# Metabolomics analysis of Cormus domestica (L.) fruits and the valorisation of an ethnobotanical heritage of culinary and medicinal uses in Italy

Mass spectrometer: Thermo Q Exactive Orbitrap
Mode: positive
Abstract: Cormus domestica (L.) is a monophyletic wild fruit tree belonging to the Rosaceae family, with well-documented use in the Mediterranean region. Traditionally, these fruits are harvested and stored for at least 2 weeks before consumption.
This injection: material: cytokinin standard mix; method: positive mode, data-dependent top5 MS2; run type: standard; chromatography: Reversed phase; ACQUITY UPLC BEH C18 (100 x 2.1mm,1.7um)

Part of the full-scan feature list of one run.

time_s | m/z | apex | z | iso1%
537 | 243.195 | 3.7e5 | - | -
537 | 115.039 | 3.2e5 | - | -
537 | 273.146 | 2.5e5 | - | -
537 | 197.114 | 2.0e5 | - | -
537 | 85.076 | 1.8e5 | - | -
537 | 140.996 | 1.8e5 | - | -
537 | 109.959 | 1.8e5 | - | -
537 | 90.091 | 1.5e5 | - | -
537 | 171.074 | 1.5e5 | - | -
538 | 221.117 | 1.3e6 | - | -
538 | 294.206 | 1.0e6 | - | -
538 | 259.130 | 8.9e5 | - | -
538 | 331.188 | 7.0e5 | - | -
538 | 283.188 | 5.4e5 | - | -
538 | 321.204 | 2.8e5 | - | -
538 | 168.919 | 2.2e5 | - | -
538 | 305.157 | 1.9e5 | - | -
538 | 281.136 | 1.9e5 | - | -
538 | 98.961 | 1.8e5 | - | -
538 | 164.990 | 1.7e5 | - | -
539 | 315.156 | 5.0e5 | - | -
539 | 229.180 | 2.5e5 | - | -
540 | 311.162 | 1.1e6 | 1 | 19
540 | 289.179 | 8.7e5 | - | -
540 | 319.224 | 3.0e5 | - | -
540 | 325.162 | 3.7e5 | - | -
540 | 128.989 | 1.9e5 | - | -
541 | 116.990 | 2.9e5 | - | -
541 | 167.067 | 1.8e5 | - | -
542 | 259.167 | 1.5e6 | - | -
542 | 269.172 | 1.3e6 | - | -
542 | 209.154 | 8.8e5 | - | -
542 | 231.135 | 5.6e5 | - | -
542 | 221.151 | 5.6e5 | - | -
542 | 200.201 | 3.3e5 | - | -
542 | 231.084 | 2.3e5 | - | -
542 | 305.172 | 2.2e5 | - | -
542 | 347.219 | 1.9e5 | - | -
542 | 97.101 | 1.8e5 | - | -
542 | 282.905 | 1.7e5 | - | -
543 | 191.179 | 6.5e5 | - | -
543 | 209.190 | 5.8e5 | - | -
543 | 223.205 | 5.0e5 | - | -
543 | 265.156 | 4.7e5 | - | -
543 | 135.117 | 4.7e5 | - | -
543 | 285.146 | 3.3e5 | - | -
543 | 181.159 | 2.5e5 | - | -
543 | 121.065 | 1.7e5 | - | -
544 | 221.190 | 1.1e6 | - | -
544 | 261.182 | 5.2e5 | - | -
544 | 265.214 | 2.5e5 | - | -
544 | 135.992 | 1.7e5 | - | -
544 | 241.177 | 7.0e5 | - | -
544 | 191.031 | 1.9e5 | - | -
544 | 290.987 | 1.8e5 | - | -
544 | 107.037 | 1.7e5 | - | -
544 | 207.002 | 1.7e5 | - | -
544 | 285.167 | 1.5e5 | - | -
545 | 283.224 | 3.3e5 | - | -
545 | 188.164 | 2.3e5 | - | -
545 | 281.136 | 1.8e5 | - | -
545 | 333.203 | 1.8e5 | - | -
546 | 267.156 | 1.5e6 | - | -
546 | 293.209 | 6.9e5 | - | -
546 | 292.225 | 5.3e5 | - | -
546 | 225.182 | 4.6e5 | - | -
546 | 153.070 | 4.4e5 | - | -
546 | 143.036 | 2.2e5 | - | -
546 | 123.044 | 2.1e5 | - | -
547 | 245.174 | 4.3e5 | - | -
547 | 215.164 | 3.0e5 | - | -
547 | 280.995 | 1.8e5 | - | -
547 | 102.055 | 1.7e5 | - | -
548 | 349.060 | 1.3e6 | - | -
548 | 178.910 | 1.9e5 | - | -
548 | 267.193 | 7.4e5 | - | -
548 | 243.195 | 2.7e5 | - | -
548 | 209.190 | 1.9e5 | - | -
549 | 257.136 | 1.7e5 | - | -
550 | 331.188 | 1.5e6 | - | -
550 | 337.075 | 8.5e5 | - | -
550 | 163.075 | 7.7e5 | - | -
550 | 309.182 | 6.1e5 | - | -
550 | 181.122 | 2.1e5 | - | -
551 | 271.167 | 1.3e6 | - | -
551 | 263.198 | 7.1e5 | - | -
551 | 241.216 | 4.4e5 | - | -
551 | 305.158 | 2.1e5 | - | -
551 | 197.010 | 1.9e5 | - | -
552 | 116.982 | 3.3e5 | - | -
552 | 205.057 | 2.9e5 | - | -
552 | 363.214 | 1.6e5 | - | -
552 | 144.065 | 1.5e5 | - | -
553 | 349.235 | 5.4e5 | - | -
553 | 337.198 | 2.6e5 | - | -
553 | 223.063 | 2.2e5 | - | -
553 | 323.219 | 2.0e5 | - | -
553 | 303.193 | 1.9e5 | - | -
553 | 245.175 | 3.6e5 | - | -
553 | 255.135 | 3.3e5 | - | -
